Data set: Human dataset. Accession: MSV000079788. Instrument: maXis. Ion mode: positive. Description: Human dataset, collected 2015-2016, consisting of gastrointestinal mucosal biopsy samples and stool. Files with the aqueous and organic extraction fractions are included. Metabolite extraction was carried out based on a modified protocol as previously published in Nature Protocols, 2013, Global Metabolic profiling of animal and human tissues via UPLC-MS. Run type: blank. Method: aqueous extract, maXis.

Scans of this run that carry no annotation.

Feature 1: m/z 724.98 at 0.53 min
724.97=0.07
713.95=0.08
712.96=0.06
711.95=0.14
703.96=0.43
702.96=0.22
701.96=1.00
683.95=0.23
681.96=0.11
664.97=0.05
637.95=0.06
582.02=0.15
562.02=0.05
560.99=0.09

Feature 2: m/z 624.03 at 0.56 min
622.03=1.00
540.00=0.12
477.99=0.05

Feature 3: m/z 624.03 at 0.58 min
622.03=1.00
558.01=0.04
540.00=0.12
477.99=0.05

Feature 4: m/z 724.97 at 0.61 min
704.97=0.12
703.96=0.43
702.95=0.09
701.96=1.00
685.93=0.10
681.96=0.09
681.95=0.09
622.03=0.18
602.02=0.12
587.26=0.09
584.05=0.11
582.02=0.12
547.42=0.09
356.06=0.10

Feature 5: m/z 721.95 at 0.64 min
711.96=0.26
703.94=0.16
701.96=1.00
683.95=0.15
679.93=0.11
637.94=0.11
599.95=0.14
542.01=0.11
528.85=0.11
527.34=0.11
493.04=0.11
483.23=0.11
218.92=0.11
202.99=0.12

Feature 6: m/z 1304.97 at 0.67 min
1304.98=0.10
713.94=0.06
711.95=0.26
704.96=0.07
703.96=0.49
702.96=0.19
701.96=1.00
693.94=0.04
685.94=0.08
683.95=0.22
681.95=0.07
622.05=0.05
583.03=0.04
454.19=0.04

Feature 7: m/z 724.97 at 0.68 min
724.97=0.14
713.95=0.12
711.95=0.30
704.96=0.19
703.96=0.54
702.96=0.22
701.96=1.00
685.95=0.19
683.96=0.37
681.95=0.18
677.96=0.14
603.01=0.13
602.02=0.36
337.19=0.14

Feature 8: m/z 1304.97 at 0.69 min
1304.97=0.30
713.96=0.13
712.96=0.08
711.96=0.22
704.95=0.10
703.95=0.51
702.96=0.11
701.96=1.00
685.95=0.09
684.00=0.05
683.94=0.11
681.95=0.05
582.01=0.05

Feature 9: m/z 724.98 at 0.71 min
722.97=0.13
713.96=0.18
711.96=0.40
703.95=0.65
702.95=0.27
701.96=1.00
683.95=0.19
681.95=0.19
637.93=0.19
619.93=0.16
582.02=0.24
562.03=0.17
486.80=0.15
395.96=0.13

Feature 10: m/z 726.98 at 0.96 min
725.00=0.10
724.98=0.10
711.96=0.26
705.98=0.11
703.96=0.42
702.97=0.31
701.96=1.00
685.95=0.10
683.95=0.29
681.95=0.12
665.94=0.11
639.94=0.15
602.02=0.17
548.20=0.09

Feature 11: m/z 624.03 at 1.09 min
622.03=1.00
558.01=0.04
540.00=0.12
477.99=0.05

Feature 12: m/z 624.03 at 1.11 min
622.03=1.00
558.01=0.05
540.00=0.11
477.99=0.04

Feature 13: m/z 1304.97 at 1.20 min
1304.97=0.17
1027.14=0.04
713.96=0.13
711.95=0.23
704.96=0.07
703.96=0.40
703.40=0.04
702.96=0.18
701.96=1.00
685.94=0.07
684.01=0.06
683.95=0.15
681.97=0.05
622.03=0.08

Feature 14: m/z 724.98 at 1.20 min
713.96=0.16
711.95=0.25
703.96=0.34
701.96=1.00
683.95=0.17
681.95=0.19
663.94=0.17
622.02=0.19
582.01=0.14
551.05=0.12
510.10=0.13
431.43=0.14
393.97=0.16
247.86=0.14

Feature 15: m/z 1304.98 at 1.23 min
1304.96=0.21
713.95=0.09
712.95=0.06
711.96=0.17
705.98=0.05
704.96=0.12
703.96=0.47
702.96=0.10
701.96=1.00
685.95=0.18
683.95=0.11
681.96=0.06
619.93=0.08
260.02=0.06

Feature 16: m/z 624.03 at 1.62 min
622.03=1.00
558.02=0.04
540.00=0.12
477.99=0.06

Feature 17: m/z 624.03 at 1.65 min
622.03=1.00
558.01=0.05
540.00=0.12
477.99=0.06

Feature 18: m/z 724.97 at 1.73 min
711.95=0.13
703.96=0.42
702.96=0.17
701.96=1.00
683.95=0.23
681.96=0.18
663.94=0.08
637.96=0.10
602.01=0.15
599.93=0.10
582.02=0.20
561.00=0.10
518.00=0.09
190.10=0.08

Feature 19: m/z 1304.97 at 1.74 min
1304.97=0.15
713.95=0.13
712.96=0.06
711.95=0.18
704.96=0.10
703.96=0.51
702.96=0.13
701.96=1.00
684.95=0.05
683.95=0.16
681.95=0.06
602.02=0.07
582.00=0.05
461.07=0.05

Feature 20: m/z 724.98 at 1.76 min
724.96=0.07
712.96=0.07
711.95=0.24
703.95=0.38
702.96=0.17
702.08=0.07
701.96=1.00
683.96=0.09
681.96=0.15
619.92=0.08
602.02=0.09
582.01=0.11
576.36=0.07
177.61=0.07

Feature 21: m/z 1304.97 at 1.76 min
1304.97=0.18
1130.48=0.07
713.95=0.18
712.95=0.07
711.96=0.19
704.96=0.15
703.96=0.84
702.96=0.20
702.08=0.09
701.96=1.00
686.95=0.09
685.94=0.18
684.95=0.09
683.95=0.22

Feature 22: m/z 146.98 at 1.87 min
146.98=0.12
134.96=0.12
133.96=0.54
131.96=0.92
124.97=0.10
123.96=0.67
121.97=1.00
105.95=0.45
103.96=0.56
101.69=0.11
74.25=0.11
74.08=0.12
72.80=0.10
61.31=0.10

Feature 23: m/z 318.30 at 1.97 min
318.30=0.81
301.29=0.06
300.28=0.09
272.93=0.06
270.28=0.05
257.27=0.23
256.26=1.00
235.17=0.06
215.51=0.06
212.24=0.11
190.87=0.06
132.10=0.09
102.09=0.09
45.16=0.05

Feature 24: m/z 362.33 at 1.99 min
362.32=0.35
360.21=0.09
344.32=0.08
300.29=0.09
297.82=0.05
286.98=0.06
262.86=0.05
257.26=0.13
256.26=1.00
212.24=0.16
149.02=0.06
135.93=0.05
134.82=0.06
121.01=0.05

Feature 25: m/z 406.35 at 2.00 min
406.35=0.43
389.35=0.04
388.34=0.13
288.19=0.04
258.27=0.09
257.26=0.25
256.26=1.00
228.23=0.04
221.06=0.06
127.95=0.07
102.09=0.05

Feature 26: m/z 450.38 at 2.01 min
450.38=0.59
432.37=0.20
376.80=0.07
335.19=0.07
313.86=0.07
304.88=0.07
301.21=0.07
300.29=0.11
257.27=0.19
256.26=1.00
246.93=0.07
199.63=0.06
173.01=0.06
172.86=0.06

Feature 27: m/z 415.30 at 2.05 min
415.30=1.00
413.32=0.38
398.42=0.09
392.08=0.10
377.29=0.10
375.11=0.09
282.19=0.09
212.23=0.11
203.70=0.09
170.16=0.11
164.20=0.12
131.93=0.10
103.96=0.14
89.06=0.10

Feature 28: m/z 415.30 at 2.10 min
415.30=1.00
413.32=0.24
305.14=0.08
294.92=0.08
289.48=0.10
249.07=0.12
242.21=0.07
220.16=0.08
179.08=0.08
156.06=0.07
133.93=0.07
133.09=0.08
126.97=0.08
108.05=0.09

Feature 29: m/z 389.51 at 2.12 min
373.35=0.09
372.35=0.12
347.19=0.07
308.16=0.05
290.28=0.06
285.30=0.28
284.29=1.00
252.95=0.05
240.27=0.11
240.23=0.20
209.96=0.06
178.99=0.05
92.78=0.06
86.90=0.05

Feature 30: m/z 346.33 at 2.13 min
346.33=1.00
333.43=0.06
328.32=0.11
285.29=0.33
284.35=0.08
284.29=0.95
283.04=0.07
241.27=0.13
240.27=0.32
240.23=0.18
200.13=0.06
191.03=0.06
103.09=0.06
102.09=0.08

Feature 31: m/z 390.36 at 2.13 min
390.36=0.41
372.34=0.07
328.32=0.08
314.94=0.06
290.85=0.07
285.30=0.20
284.29=1.00
240.31=0.06
240.27=0.09
240.23=0.18
230.20=0.06
226.15=0.06
118.40=0.07
102.09=0.07

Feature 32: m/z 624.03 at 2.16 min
622.03=1.00
540.00=0.15
477.99=0.06
393.97=0.04

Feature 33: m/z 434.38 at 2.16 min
434.38=0.96
432.28=0.19
327.32=0.14
285.30=0.21
284.35=0.16
284.29=1.00
273.98=0.14
251.05=0.14
241.27=0.19
240.27=0.86
240.23=0.24
160.00=0.15
133.08=0.15
62.96=0.17

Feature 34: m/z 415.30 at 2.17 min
415.39=0.06
415.30=1.00
413.32=0.22
412.30=0.07
312.32=0.08
284.54=0.06
250.15=0.06
228.12=0.08
225.03=0.06
205.04=0.06
203.17=0.06
202.13=0.06
189.87=0.06
165.97=0.06

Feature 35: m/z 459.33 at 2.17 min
459.33=1.00
457.34=0.19
456.33=0.11
434.18=0.05
423.75=0.05
394.68=0.06
312.32=0.11
306.81=0.06
279.82=0.06
234.83=0.05
174.05=0.05
174.02=0.05
140.00=0.06
123.37=0.07

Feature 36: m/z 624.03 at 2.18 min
622.03=1.00
558.02=0.04
540.00=0.13
477.99=0.06

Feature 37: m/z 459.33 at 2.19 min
459.39=0.08
459.33=1.00
457.34=0.26
456.33=0.20
358.69=0.05
355.22=0.05
323.23=0.06
312.33=0.08
261.07=0.05
247.20=0.06
240.24=0.08
233.08=0.07
153.02=0.06
78.33=0.06

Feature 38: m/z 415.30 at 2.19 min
415.30=1.00
413.32=0.20
334.46=0.04
312.32=0.10
308.17=0.05
268.27=0.09
266.80=0.04
261.17=0.05
228.12=0.05
190.98=0.06
177.12=0.05
159.65=0.04
156.97=0.05
142.04=0.05

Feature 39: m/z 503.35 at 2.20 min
503.42=0.06
503.35=1.00
503.28=0.10
501.37=0.29
500.35=0.19
458.28=0.06
404.71=0.05
348.72=0.05
342.09=0.05
322.62=0.06
312.33=0.09
152.05=0.06
131.96=0.06
102.07=0.05

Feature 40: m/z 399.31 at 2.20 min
399.31=1.00
393.96=0.12
375.96=0.16
353.96=0.15
340.36=0.16
296.32=0.14
269.94=0.15
243.93=0.13
133.97=0.13
131.97=0.17
126.97=0.14
115.96=0.23
108.94=0.12
98.96=0.12

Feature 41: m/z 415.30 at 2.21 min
415.30=1.00
413.31=0.20
412.30=0.04
397.55=0.04
356.35=0.03
321.06=0.03
312.33=0.07
297.07=0.04
293.87=0.05
268.26=0.05
228.11=0.06
149.61=0.03
114.60=0.03
97.88=0.03

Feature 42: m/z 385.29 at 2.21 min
385.29=1.00
346.77=0.12
333.95=0.12
321.98=0.12
286.31=0.12
267.07=0.15
243.12=0.12
229.90=0.11
212.22=0.11
207.89=0.11
187.06=0.10
168.81=0.12
142.09=0.11
124.05=0.11

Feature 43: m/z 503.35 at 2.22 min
503.46=0.07
503.35=1.00
501.36=0.22
500.35=0.28
488.15=0.06
316.17=0.07
271.15=0.05
261.95=0.05
239.52=0.05
234.35=0.06
183.04=0.06
164.06=0.05
161.05=0.06
139.92=0.05

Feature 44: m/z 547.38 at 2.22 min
547.38=1.00
545.39=0.15
544.39=0.07
434.24=0.05
356.35=0.06
354.26=0.05
245.62=0.05
243.25=0.05
227.96=0.07
183.56=0.05
183.03=0.05
149.13=0.07
129.10=0.06
93.07=0.05

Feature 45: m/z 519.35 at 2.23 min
519.35=0.55
517.37=1.00
516.40=0.15
414.00=0.13
412.46=0.14
374.29=0.16
365.16=0.22
348.21=0.14
338.64=0.13
332.97=0.14
247.09=0.15
184.07=0.31
160.78=0.15
151.36=0.16

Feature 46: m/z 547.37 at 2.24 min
547.37=1.00
545.38=0.14
544.37=0.11
532.26=0.04
494.99=0.04
400.37=0.04
381.75=0.04
343.74=0.04
342.04=0.04
312.32=0.05
244.79=0.04
162.03=0.03
149.13=0.04
133.09=0.07

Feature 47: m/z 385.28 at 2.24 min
385.28=1.00
296.32=0.06
286.96=0.07
247.93=0.07
241.54=0.07
215.03=0.07
214.15=0.06
210.06=0.06
145.10=0.07
145.02=0.06
132.08=0.06
124.09=0.06
98.62=0.06
80.25=0.07

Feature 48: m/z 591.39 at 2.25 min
591.39=1.00
589.41=0.14
589.37=0.05
588.39=0.06
447.44=0.04
350.75=0.04
287.07=0.03
251.04=0.04
246.07=0.04
216.92=0.03
191.88=0.03
182.98=0.03
150.13=0.04
102.07=0.03

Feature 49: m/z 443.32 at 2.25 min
443.32=1.00
441.33=0.18
440.38=0.08
381.75=0.05
364.70=0.06
329.19=0.07
277.11=0.06
262.12=0.06
224.04=0.06
190.87=0.08
181.84=0.06
172.09=0.06
154.04=0.06
118.46=0.06

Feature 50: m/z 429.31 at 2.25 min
429.59=0.05
429.31=1.00
427.31=0.09
315.79=0.04
261.13=0.07
257.12=0.04
243.14=0.05
230.88=0.05
206.03=0.04
198.00=0.05
195.00=0.04
191.32=0.04
188.87=0.04
133.08=0.04

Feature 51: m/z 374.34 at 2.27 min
374.40=0.05
374.34=1.00
372.26=0.10
356.33=0.09
314.31=0.05
313.31=0.20
312.31=0.76
286.29=0.05
269.29=0.07
268.28=0.22
268.24=0.09
242.59=0.04
132.09=0.06
102.09=0.08

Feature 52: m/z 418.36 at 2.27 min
418.36=0.98
416.28=0.25
415.28=0.12
400.35=0.10
356.33=0.14
314.32=0.07
313.31=0.29
312.31=1.00
268.28=0.19
268.25=0.11
213.20=0.06
133.08=0.07
132.09=0.09
102.09=0.10

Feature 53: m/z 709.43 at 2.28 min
709.43=1.00
707.45=0.14
706.47=0.04
670.15=0.05
569.79=0.04
523.13=0.04
185.15=0.04
166.59=0.04
166.08=0.06
159.92=0.04
151.08=0.04
131.08=0.04
115.96=0.04
102.06=0.04

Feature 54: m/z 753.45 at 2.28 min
753.45=1.00
751.54=0.21
751.48=0.17
750.48=0.13
728.94=0.11
660.60=0.13
562.28=0.11
529.19=0.14
337.17=0.13
308.19=0.12
268.77=0.12
182.25=0.12
141.16=0.15
102.06=0.11

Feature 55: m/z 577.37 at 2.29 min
577.47=0.03
577.37=1.00
575.39=0.19
538.97=0.02
537.78=0.02
475.30=0.02
430.34=0.02
409.17=0.02
386.31=0.02
179.00=0.02
177.11=0.02
158.96=0.02
145.73=0.02
139.05=0.02

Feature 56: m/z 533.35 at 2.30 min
533.70=0.01
533.35=1.00
531.37=0.15
518.40=0.01
489.27=0.02
430.34=0.04
415.66=0.01
389.79=0.01
386.32=0.01
331.16=0.01
205.06=0.01
161.04=0.01
142.97=0.01
111.07=0.01

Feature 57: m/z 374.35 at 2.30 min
374.35=1.00
372.27=0.35
372.06=0.13
367.60=0.12
313.32=0.12
312.31=0.82
310.89=0.13
310.30=0.15
298.50=0.13
297.65=0.12
268.29=0.43
268.25=0.29
257.13=0.15
174.98=0.12

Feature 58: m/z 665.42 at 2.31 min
665.53=0.23
665.41=0.53
663.44=0.87
623.02=0.31
622.01=1.00
558.00=0.16
497.21=0.16
487.75=0.15
311.28=0.30
202.62=0.15
201.02=0.18
166.09=0.14
151.72=0.14
124.58=0.14

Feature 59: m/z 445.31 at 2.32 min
445.31=1.00
443.33=0.32
401.71=0.01
342.29=0.02
340.36=0.04
338.34=0.02
298.27=0.03
296.33=0.04
296.29=0.04
292.07=0.02
261.13=0.02
254.29=0.01
254.25=0.02
240.23=0.02

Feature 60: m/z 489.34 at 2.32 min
489.34=1.00
487.36=0.49
470.41=0.03
340.35=0.03
339.34=0.02
338.34=0.05
321.13=0.03
313.16=0.03
296.35=0.03
291.23=0.03
254.25=0.03
155.08=0.02
141.42=0.03
127.15=0.03
